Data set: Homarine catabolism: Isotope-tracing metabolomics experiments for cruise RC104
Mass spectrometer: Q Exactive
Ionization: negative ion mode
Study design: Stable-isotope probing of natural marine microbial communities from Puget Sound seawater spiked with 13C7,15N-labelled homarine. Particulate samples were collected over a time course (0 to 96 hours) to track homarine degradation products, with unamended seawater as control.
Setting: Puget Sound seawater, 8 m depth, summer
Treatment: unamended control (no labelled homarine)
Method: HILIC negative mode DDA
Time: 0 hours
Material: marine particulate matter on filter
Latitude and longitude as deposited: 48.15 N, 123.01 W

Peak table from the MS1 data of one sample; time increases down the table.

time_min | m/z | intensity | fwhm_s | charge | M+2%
10.78 | 282.7703 | 2.6e4 | 25 | - | -
10.78 | 222.8229 | 1.5e4 | 18 | - | -
10.80 | 117.0181 | 9.1e4 | 58 | - | -
10.80 | 338.9655 | 3.0e4 | 21 | - | -
10.80 | 169.9164 | 2.6e4 | 54 | - | -
10.80 | 340.9627 | 2.0e4 | 25 | - | -
10.80 | 142.0498 | 1.7e4 | 24 | - | -
10.80 | 118.9505 | 1.3e4 | 11 | - | -
10.82 | 63.9912 | 4.7e4 | 36 | - | -
10.82 | 96.9531 | 2.5e4 | 10 | - | -
10.82 | 242.7862 | 2.1e4 | 29 | - | -
10.82 | 96.9858 | 2.0e4 | 29 | - | -
10.82 | 284.7675 | 1.9e4 | 38 | - | -
10.82 | 96.9105 | 1.5e4 | 11 | - | -
10.82 | 113.0343 | 1.5e4 | 42 | - | -
10.82 | 76.9576 | 1.4e4 | 26 | - | -
10.82 | 213.9010 | 1.3e4 | 7 | - | -
10.84 | 170.9127 | 6.4e4 | 57 | - | -
10.84 | 188.8470 | 4.1e4 | 34 | - | -
10.84 | 128.9979 | 3.0e4 | 39 | - | -
10.84 | 138.8590 | 2.2e4 | 42 | - | -
10.84 | 172.0274 | 2.0e4 | 26 | - | -
10.84 | 204.8245 | 1.5e4 | 35 | - | -
10.86 | 136.8620 | 8.7e4 | 39 | - | -
10.86 | 113.9226 | 6.9e4 | 70 | - | -
10.86 | 61.0168 | 6.4e4 | 22 | - | -
10.86 | 171.8309 | 4.3e4 | 43 | - | -
10.86 | 96.9759 | 4.0e4 | 31 | - | -
10.86 | 240.7891 | 2.6e4 | 21 | - | -
10.86 | 223.8152 | 1.9e4 | 24 | - | -
10.86 | 96.9845 | 1.8e4 | 47 | - | -
10.86 | 345.1301 | 1.4e4 | 17 | - | -
10.86 | 150.8855 | 1.3e4 | 20 | - | -
10.86 | 130.8603 | 1.2e4 | 17 | - | -
10.88 | 174.8269 | 2.0e4 | 29 | - | -
10.88 | 238.7920 | 1.9e4 | 16 | - | -
10.88 | 100.0390 | 1.6e4 | 15 | - | -
10.88 | 100.0027 | 1.6e4 | 30 | - | -
10.88 | 143.0338 | 1.5e4 | 7 | - | -
10.88 | 400.9060 | 1.5e4 | 12 | - | -
